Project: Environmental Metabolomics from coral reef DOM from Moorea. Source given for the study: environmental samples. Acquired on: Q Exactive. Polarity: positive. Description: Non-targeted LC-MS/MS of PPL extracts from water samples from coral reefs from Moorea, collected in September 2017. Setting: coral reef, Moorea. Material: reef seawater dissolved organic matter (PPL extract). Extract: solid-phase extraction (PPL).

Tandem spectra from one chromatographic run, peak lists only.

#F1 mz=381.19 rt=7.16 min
381.1898 100
363.1795 78
303.1593 73
345.1701 68
95.0857 60
317.1754 59
119.0854 58
107.0856 58
171.1170 58
331.1536 55
346.1734 54
243.1376 54
257.1545 53
133.1014 52
271.1327 52
229.1223 51
93.0700 48
285.1482 48
145.1016 47
187.1120 47
105.0700 45
161.0968 45

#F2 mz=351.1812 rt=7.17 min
101.0599 100
135.0443 60
351.1802 56
333.1700 47
136.0476 46
145.1016 27
273.1492 26
287.1643 26
315.1591 26
105.0701 25
159.1167 24
305.1751 23
121.1012 23
157.1015 22
119.0855 21
135.0804 21
217.1232 20
259.1703 20
133.1014 20
81.0703 19
213.1276 19
161.0964 19

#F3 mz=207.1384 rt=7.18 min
207.1381 100
151.0756 64
147.1170 60
165.1277 58
189.1277 56
109.1014 52
107.0856 34
149.0964 33
119.0857 29
161.1328 28
123.0807 25
121.1013 24
179.1433 23
105.0701 23
109.0650 22
147.0807 21
133.1014 19
93.0701 17
123.1169 14
161.0963 12
171.1172 12
165.0914 12

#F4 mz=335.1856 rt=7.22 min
335.1851 100
317.1754 75
119.0858 42
271.1696 41
299.1644 39
171.1170 34
243.1383 34
229.1229 34
133.1014 33
289.1803 32
317.1393 32
145.1015 31
257.1540 30
159.1174 30
95.0857 29
135.1170 29
215.1075 29
187.1122 27
289.1445 27
161.0965 27
81.0703 27
173.0963 26

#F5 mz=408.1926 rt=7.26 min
130.0654 100
105.0701 83
122.0966 78
188.1073 66
251.1394 43
234.1128 38
233.1289 31
241.0975 25
205.1340 24
158.0604 17
213.1022 11
408.1939 9
84.0446 9
373.1881 7
196.0760 6
390.1821 6
317.1653 5
187.1233 5
185.0813 4
175.0860 3
245.1383 3
189.1124 3

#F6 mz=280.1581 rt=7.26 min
280.1578 100
198.1856 81
262.1475 40
124.0065 33
245.1177 25
86.0603 24
95.0857 23
81.0702 19
163.1485 14
83.0494 12
181.1590 12
107.0857 12
180.1750 12
109.1014 11
263.1281 11
121.1014 11
183.1747 9
93.0701 9
83.0858 8
170.1907 8
200.2013 6
97.0650 6

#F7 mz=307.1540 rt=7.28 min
307.1534 100
289.1802 49
229.1230 40
289.1440 39
187.1122 37
119.0859 36
159.1175 35
271.1697 34
107.0858 33
247.1328 33
201.1280 33
215.1074 32
173.1328 32
261.1483 31
173.0965 31
243.1387 28
145.1015 27
275.1286 26
185.1329 25
205.1230 25
121.1015 25
123.0808 24

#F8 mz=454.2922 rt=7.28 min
454.2920 100
225.1239 21
288.1558 20
243.1344 14
88.0395 7
132.0657 5
84.0810 4
227.1398 3
130.0864 3
159.0768 3
165.1028 2
419.2128 2
167.1186 2
112.0757 2
401.1984 2
107.0494 2
81.0703 2
437.1815 1
86.0967 1
436.2795 1
157.0983 1
83.0857 1

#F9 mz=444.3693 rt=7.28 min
444.3690 100
426.3583 15
408.3479 14
390.3372 12
334.3105 9
170.1177 7
352.3212 4
95.0857 4
105.0699 3
152.1072 3
409.1852 3
107.0858 3
350.3058 3
395.1716 3
81.0703 2
316.2993 2
121.1013 2
377.1598 2
109.1014 2
331.1553 2
93.0700 2
95.0493 2

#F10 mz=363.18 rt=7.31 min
363.1801 100
345.1703 46
285.1492 27
317.1755 26
299.1647 25
327.1597 22
303.1646 21
145.1014 20
257.1549 20
197.1330 20
157.1012 19
135.0807 18
215.1072 18
173.0966 18
183.1168 18
95.0856 17
331.1564 17
171.1170 17
173.1330 16
243.1389 16
123.0805 16
159.1174 15

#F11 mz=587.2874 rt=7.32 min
464.2187 100
465.2265 64
348.2077 41
346.1921 41
587.2883 40
406.2132 30
333.1838 25
421.2366 20
299.1390 17
392.1976 17
405.2056 10
447.2164 8
301.1547 5
450.2039 4
466.2354 3
211.1236 3
297.1224 2
362.2236 2
253.1338 2
404.1993 2

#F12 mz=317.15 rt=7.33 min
229.1342 100
289.1546 56
257.1294 51
271.1446 46
299.1384 35
255.1501 13
152.0707 8
171.1169 6
271.1703 6
145.1015 5
107.0857 5
197.1325 5
299.1656 5
119.0857 5
161.1077 5
157.1009 5
95.0857 5
211.1122 5
134.0599 5
159.1171 4
121.1013 4
211.1489 4

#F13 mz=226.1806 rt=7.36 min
226.1805 100
180.1749 77
163.1484 37
81.0701 26
83.0858 24
95.0856 24
107.0857 20
121.1013 18
97.1013 16
181.1589 12
93.0700 11
198.1855 11
208.1699 9
173.1327 9
124.1123 8
111.0806 7
97.0649 7
138.1279 6
79.0545 6
100.0758 5
110.0966 5
114.0914 5

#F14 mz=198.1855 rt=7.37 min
163.1484 100
198.1855 97
83.0858 69
181.1590 50
97.1013 44
107.0859 34
81.0702 31
121.1011 29
95.0857 28
100.0759 26
97.0651 24
114.0915 22
111.0807 18
109.1013 17
93.0700 16
138.0999 16
166.0865 14
135.1171 13
120.0892 13
170.1544 13
123.1171 11
139.1117 10

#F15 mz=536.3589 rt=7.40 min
536.3610 100
110.0966 57
202.2169 57
184.2063 45
448.3428 15
109.0650 14
518.3482 14
81.0702 12
93.0699 11
135.0807 11
149.0963 10
89.0596 9
121.1017 6
107.0855 6
133.1015 6
123.0809 6
95.0493 5
97.0648 5
121.0652 5
156.0595 5
131.0863 5
187.1125 5

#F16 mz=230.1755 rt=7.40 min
198.1490 100
135.1169 36
153.1276 23
152.1436 20
107.0856 8
163.1119 8
97.0649 7
170.1541 7
180.1384 7
93.0700 6
81.0701 5
95.0856 5
145.1013 4
79.0545 3
121.1013 3
111.1169 3
111.0805 3
83.0857 3
109.1013 2
181.1226 2
199.1331 2

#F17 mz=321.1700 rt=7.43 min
321.1693 100
303.1595 54
257.1541 29
243.1384 28
275.1646 27
145.1015 27
215.1434 26
173.0962 26
187.1124 24
107.0857 24
159.1170 23
303.1958 23
229.1230 23
121.1013 23
261.1491 22
221.1538 22
285.1490 22
119.0859 21
157.1018 21
95.0856 21
93.0702 21
133.1012 20

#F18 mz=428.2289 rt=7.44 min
230.1392 100
143.0706 71
125.0600 62
83.0494 58
410.2180 46
428.2270 37
268.1548 36
116.0709 31
250.1448 27
296.1496 23
163.0760 23
393.1955 22
361.1649 20
135.0807 20
347.1864 17
333.1703 16
343.1545 15
315.1590 15
107.0857 15
368.2077 15
375.1805 14
379.1789 14

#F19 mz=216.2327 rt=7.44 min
198.2220 100
216.2328 81
97.1014 6
83.0858 5
86.0966 4
198.0582 3
170.1178 2
128.1072 2

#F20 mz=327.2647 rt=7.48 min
84.0810 100
144.1024 91
129.1025 62
119.0857 58
107.0857 51
231.1388 45
81.0702 45
93.0702 45
95.0856 42
175.1117 42
121.1014 42
123.0807 41
291.1604 40
161.1290 40
277.1436 39
175.0760 39
159.1173 39
109.0649 38
207.1373 38
95.0493 37
259.1337 37
161.0963 36

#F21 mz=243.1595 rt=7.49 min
81.0702 100
243.1595 73
133.1013 34
123.1170 32
85.0650 29
187.1335 25
107.0857 22
109.1013 20
151.1120 19
105.0701 19
91.0545 17
109.0650 15
151.0759 13
123.0807 12
97.0650 12
119.0860 11
169.0861 11
93.0700 11
95.0858 11
169.1229 10
193.1230 10
169.1014 10

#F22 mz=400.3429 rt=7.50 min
400.3432 100
308.2949 67
364.3216 46
290.2845 40
326.3056 32
382.3324 32
324.2904 9
238.2170 8
250.2533 8
99.0443 7
312.2542 5
296.1180 5
351.1445 5
81.0702 4
95.0858 4
109.1014 4
319.1540 3
305.1384 3
365.1996 3
365.1583 3
107.0858 3
383.1676 3

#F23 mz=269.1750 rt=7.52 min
93.0701 100
81.0702 99
121.1013 83
177.0912 79
107.0858 75
131.0858 71
95.0856 70
135.0807 66
149.1329 64
191.1071 61
105.0701 60
149.0964 59
209.1167 59
195.1014 56
159.1174 54
237.1128 49
163.1121 46
133.1016 45
269.1762 44
109.0650 41
79.0545 41
145.1013 40

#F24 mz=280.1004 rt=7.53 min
280.1003 100
262.0899 35
234.0952 10
192.0479 7
263.1283 2
193.0553 1
245.1539 1
262.1492 1
245.1172 1
133.1010 1
217.1231 1
248.1293 1
119.0857 1
232.0524 1
99.0443 1

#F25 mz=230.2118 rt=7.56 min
177.1641 100
195.1747 57
97.1013 46
121.1014 46
95.0857 43
83.0858 36
135.1170 30
212.2012 30
81.0702 29
107.0857 25
125.0963 20
139.1120 20
97.0649 19
111.0806 18
109.1013 17
111.1170 16
230.2121 16
93.0700 15
153.1277 9
114.0915 8
123.1170 7
100.0758 7

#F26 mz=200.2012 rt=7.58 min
200.2012 100
182.1907 32
95.0857 15
81.0702 12
109.1014 10
83.0858 7
84.0811 2
123.1170 2
102.0916 2
97.1013 2
85.0650 1
128.9512 1
150.1000 1
142.1595 1
165.1644 1
88.0758 1
122.1044 1
108.0890 1
98.0967 1
85.1012 1
146.9619 1
100.1122 1

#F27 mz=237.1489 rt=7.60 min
237.1495 100
123.0806 35
177.1277 22
219.1384 19
125.0963 18
145.1015 14
159.1172 13
177.0915 11
205.1225 11
93.0702 11
135.1171 11
113.0599 9
163.1119 9
121.1012 9
107.0856 9
133.1013 9
131.0858 9
149.1327 8
119.0857 8
191.1433 8
149.0964 8
109.0650 8

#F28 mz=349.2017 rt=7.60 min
349.2010 100
331.1909 66
331.1544 54
313.1801 47
133.1013 44
229.1227 44
107.0858 43
109.0649 43
173.0958 42
145.1014 41
171.1169 40
159.1172 40
119.0857 39
157.1015 38
243.1377 37
317.1392 37
285.1812 36
285.1540 35
81.0701 35
197.1329 34
211.1119 34
257.1535 34

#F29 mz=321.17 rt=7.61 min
321.1689 100
303.1592 51
121.1013 30
257.1540 29
243.1385 25
145.1016 25
133.1013 24
179.1068 24
275.1646 24
159.1172 21
105.0701 21
161.0965 21
229.1228 21
303.1950 20
119.0857 20
285.1490 20
107.0857 20
81.0702 20
171.1169 18
157.1015 18
201.1277 18
109.0651 17

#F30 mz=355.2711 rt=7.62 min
355.2713 100
172.1084 38
167.1434 18
338.2441 16
296.2224 7
83.0858 7
130.0865 6
112.0871 4
107.0857 3
93.0701 3
95.0857 3
295.2382 3
97.1013 2
121.1013 2
189.1367 2
81.0701 2
111.0809 2
83.0494 2
149.1332 2
277.1437 2
109.1014 2
203.1070 2

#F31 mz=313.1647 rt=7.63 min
281.1381 100
161.0964 88
221.1175 81
189.0913 66
147.0807 52
145.1015 35
207.1018 31
119.0858 29
249.1485 27
133.1014 23
143.0858 22
193.0864 21
151.0756 20
129.0550 18
105.0701 18
263.1275 18
91.0544 16
95.0494 15
95.0858 14
179.1072 13
207.1377 12
203.1067 12

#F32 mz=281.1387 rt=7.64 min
281.1383 100
151.0427 64
189.0912 59
161.0965 59
263.1653 57
133.1013 48
221.1174 45
95.0493 43
147.0808 42
119.0855 41
203.1075 39
203.1440 35
207.1016 35
105.0702 33
109.1015 29
143.0861 29
235.1697 29
109.0651 28
93.0702 28
147.1169 28
175.1121 27
95.0859 26

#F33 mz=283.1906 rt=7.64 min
265.1801 100
219.1749 41
247.1696 41
205.1591 35
145.1014 13
159.1171 10
191.1070 10
201.1641 9
177.0913 9
205.1231 7
107.0857 7
185.2098 7
149.0965 7
121.1014 6
95.0857 5
163.1122 5
135.0805 5
173.0964 4
93.0700 4
119.0856 4
131.0858 4
233.1535 4

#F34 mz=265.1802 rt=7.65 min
265.1799 100
247.1698 71
205.1591 60
145.1014 41
159.1172 38
191.1069 32
205.1230 27
247.1334 25
219.1747 24
219.1389 23
187.1120 20
201.1642 18
107.0857 18
119.0857 17
105.0702 16
173.0964 15
173.1328 15
163.1121 15
121.1013 14
149.0966 14
95.0856 13
233.1178 13

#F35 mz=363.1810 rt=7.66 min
363.1800 100
345.1699 46
285.1490 38
327.1594 34
95.0858 33
299.1642 31
107.0857 28
317.1734 27
157.1014 27
93.0702 26
215.1076 26
303.1593 25
271.1681 25
133.1013 25
225.1286 24
187.1120 24
159.1172 23
109.0649 23
145.1016 23
119.0858 23
143.0861 23
105.0702 22

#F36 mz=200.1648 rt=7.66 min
81.0701 100
95.0856 100
147.1170 59
85.0650 51
165.1277 42
183.1382 21
123.1170 18
119.0857 16
105.0700 15
121.1013 13
91.0543 10
137.1327 10
99.0805 9
97.0649 8
83.0857 7
200.1646 7
107.0857 7
79.0545 6
93.0700 5
135.1169 3
97.1013 3
123.0806 3

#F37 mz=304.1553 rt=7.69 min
184.2063 100
97.1014 10
304.1577 6
83.0857 5
111.1171 4
224.1987 4
255.1231 4
177.0920 3
209.1169 3
127.0755 3
95.0855 2
223.0970 2
107.0856 2
175.0156 2

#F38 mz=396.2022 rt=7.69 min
221.1177 100
165.0550 82
203.1070 70
175.1119 14
361.1646 13
123.1171 13
161.0602 12
135.0806 11
379.1752 11
361.2026 10
81.0702 9
161.0962 8
333.1690 8
343.1914 8
315.1587 7
301.1439 7
347.1525 7
329.1750 6
163.0756 6
133.1015 6
157.1017 6
379.2149 6

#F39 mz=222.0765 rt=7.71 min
222.0768 100
107.0494 98
176.0710 36
190.0865 11
162.0918 9
148.0761 5
129.0548 5
172.9436 5
184.2064 3
101.0599 3
162.1371 2
119.0859 2
120.0887 2
164.1069 2

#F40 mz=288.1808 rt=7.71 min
115.0392 100
125.0963 89
256.1545 79
100.1122 75
214.1442 46
144.0658 45
97.1013 23
239.1282 18
157.1227 16
84.0447 16
211.1333 14
174.1491 13
162.0763 13
87.0443 12
270.2227 11
224.1292 11
93.0701 10
221.1184 10
109.1013 10
169.1223 10
102.0550 9
83.0857 9

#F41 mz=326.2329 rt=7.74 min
225.1108 100
224.1075 43
326.2287 13
195.1002 7
194.0968 4
197.1158 4
85.0286 3

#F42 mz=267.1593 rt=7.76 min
267.1597 100
235.1331 96
207.1383 92
217.1228 55
189.1275 43
193.1226 42
249.1487 38
97.0650 32
133.1014 25
119.0857 24
95.0854 23
121.1013 23
175.1121 22
93.0701 21
123.0806 20
147.1173 19
161.0965 19
189.0915 18
107.0858 18
105.0700 17
151.1119 17
231.1382 17

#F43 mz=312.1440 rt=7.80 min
105.0701 100
276.1233 67
294.1337 23
312.1442 15
164.1073 13
122.0967 9
258.1128 8
99.0078 7
198.0917 5
171.0530 4
216.1022 3
155.0341 3
160.1124 3
91.0545 3
134.0967 3
112.0394 2
129.0699 2

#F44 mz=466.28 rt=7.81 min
448.2703 100
466.2808 67
102.0552 15
234.1493 11
84.0446 10
142.0865 9
124.0760 8
214.2169 7
222.1492 5
125.0600 3
128.0709 3
119.0857 3
133.1016 2
85.0650 2
430.2605 2
81.0701 2
301.1794 2

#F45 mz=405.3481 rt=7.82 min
214.2168 100
196.2062 25
192.1385 11
119.0493 3
84.0810 3

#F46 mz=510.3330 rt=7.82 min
510.3339 100
110.0714 83
156.0771 81
214.2170 58
196.2064 13
464.3268 7
317.0762 7
192.1386 5
95.0857 4
93.0702 3
83.0606 3
492.3254 3
93.0449 3
95.0605 3
109.1014 3
107.0857 3
81.0699 2
121.1013 2
133.1018 2

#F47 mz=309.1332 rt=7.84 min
231.1022 100
291.1231 95
259.0969 65
217.0869 57
263.1282 57
197.0810 44
309.1325 41
199.0760 40
189.0912 37
203.1073 36
277.1068 32
231.1375 31
217.1221 29
161.0967 28
291.1593 27
133.1014 25
171.1174 25
249.1117 25
175.1122 25
171.0803 24
195.1019 23
157.1016 23

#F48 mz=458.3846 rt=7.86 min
458.3849 100
440.3739 17
422.3636 13
404.3528 11
170.1180 8
348.3272 7
102.0553 6
120.0658 5
95.0857 5
236.0921 4
107.0493 3
350.3055 3
366.3370 3
152.1075 3
107.0858 3
339.2291 3
84.0811 2
173.0939 2
121.1014 2
330.3163 2
93.0703 2
105.0703 2

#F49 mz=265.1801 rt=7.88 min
265.1797 100
247.1332 45
220.1781 44
187.1124 40
205.1229 39
159.1174 38
135.0807 35
145.1014 34
119.0859 31
149.0964 30
233.1174 29
219.1388 29
247.1700 28
131.0856 27
191.1435 27
233.1541 27
207.1022 27
205.0864 26
107.0858 26
173.0967 24
191.1069 23
121.1015 22

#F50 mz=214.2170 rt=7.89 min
214.2169 100
196.2063 77
84.0810 13
95.0857 6
81.0702 6
109.1014 5
98.0966 5
83.0858 3
97.1013 2
112.1123 2

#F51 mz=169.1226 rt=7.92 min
93.0700 100
133.1014 47
111.0806 24
105.0701 16
151.1120 13
91.0544 11
107.0857 11
123.1170 10
81.0702 9
109.1014 6
169.1224 3
109.0649 2

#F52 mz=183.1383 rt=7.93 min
125.0963 100
93.0701 84
133.1014 44
151.1120 20
123.1170 11
109.1014 7
95.0857 7
105.0701 6
91.0544 6
81.0702 6
85.0650 6
113.9640 5
183.1386 4
123.0807 4
107.0857 3
109.0650 2
165.0912 2
165.1279 2
137.0965 2

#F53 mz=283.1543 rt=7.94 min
125.0963 100
223.1332 85
107.0857 51
181.1225 46
205.1229 42
149.0600 36
191.1069 34
141.0549 25
145.1015 24
139.0756 23
81.0702 22
251.1288 22
85.0287 20
187.1121 20
83.0858 18
173.0964 18
121.1014 17
95.0858 16
219.1381 15
163.1121 15
93.0701 14
159.1171 14

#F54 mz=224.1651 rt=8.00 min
224.1650 100
206.1544 69
164.1073 24
178.1228 4
152.1072 4
163.0996 4
150.0915 3
136.0757 2
148.0758 1
124.0760 1

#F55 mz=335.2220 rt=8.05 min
317.2114 100
305.2113 58
335.2221 52
299.2004 45
243.1384 43
173.1329 41
219.1385 35
205.1227 31
95.0857 28
217.1229 27
171.1172 25
159.1172 24
199.1486 21
167.0707 20
81.0702 19
185.1329 18
133.1014 18
119.0858 17
281.1901 17
253.1955 15
109.1015 15
121.1014 14

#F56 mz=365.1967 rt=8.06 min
347.1860 100
365.1957 61
301.1795 50
319.1910 41
273.1855 37
133.1014 33
329.1754 33
217.1231 33
109.0650 32
287.1643 32
147.1172 32
161.0965 31
81.0702 31
107.0859 31
291.1953 30
95.0855 28
283.1698 28
93.0702 27
123.0805 26
145.1013 26
159.1173 25
157.1019 25

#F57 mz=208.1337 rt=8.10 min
208.1336 100
84.9600 35
143.9971 11
102.9705 6
125.9865 5
165.0786 3
120.9810 2
88.0217 1
162.0081 1
167.0132 1
139.0756 1

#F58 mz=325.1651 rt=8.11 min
233.1178 100
137.0599 88
99.0807 70
297.0318 65
205.1229 52
251.1280 45
98.9843 40
167.0708 39
215.1076 31
177.0914 31
275.1282 30
187.1125 27
257.1172 25
109.0651 25
81.0702 24
293.1383 23
325.1628 22
229.1231 21
127.0757 21
315.0428 20
97.0650 20
173.0962 19

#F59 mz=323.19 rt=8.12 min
273.1490 100
305.1747 76
245.1540 74
217.1227 54
133.1012 53
145.1017 51
157.1016 48
107.0857 48
245.1173 47
171.1170 47
287.1646 46
203.1077 46
159.1173 45
119.0858 44
105.0703 43
291.1591 43
161.0963 42
175.1123 41
231.1384 41
259.1694 40
81.0701 40
131.0856 39

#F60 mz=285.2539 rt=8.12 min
198.1492 100
170.1543 61
285.2556 17
88.1123 13
197.1652 4
85.0650 4
267.2434 3
152.1435 2

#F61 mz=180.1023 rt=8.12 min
180.1022 100
152.0709 85
137.0474 27
165.0787 25
120.0445 6
97.9916 3
108.0809 2
116.0021 2

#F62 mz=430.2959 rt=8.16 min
430.2955 100
96.0810 80
112.0759 68
93.0701 20
95.0493 20
109.0650 16
95.0858 16
107.0857 15
81.0703 14
121.1014 13
109.1012 13
119.0858 12
121.0648 12
363.1807 12
91.0544 11
145.1015 11
81.0338 10
133.1015 10
135.0803 9
97.0649 9
105.0701 9
147.1169 9

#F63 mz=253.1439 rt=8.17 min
253.1438 100
207.1383 76
221.1176 43
193.1228 41
197.0812 41
193.0861 37
133.1013 35
107.0857 35
175.1122 35
179.0706 34
147.1171 30
235.1331 30
161.0965 27
119.0857 27
105.0700 24
235.1692 22
121.1013 21
109.0649 21
93.0700 20
203.1071 20
81.0702 19
133.0650 18
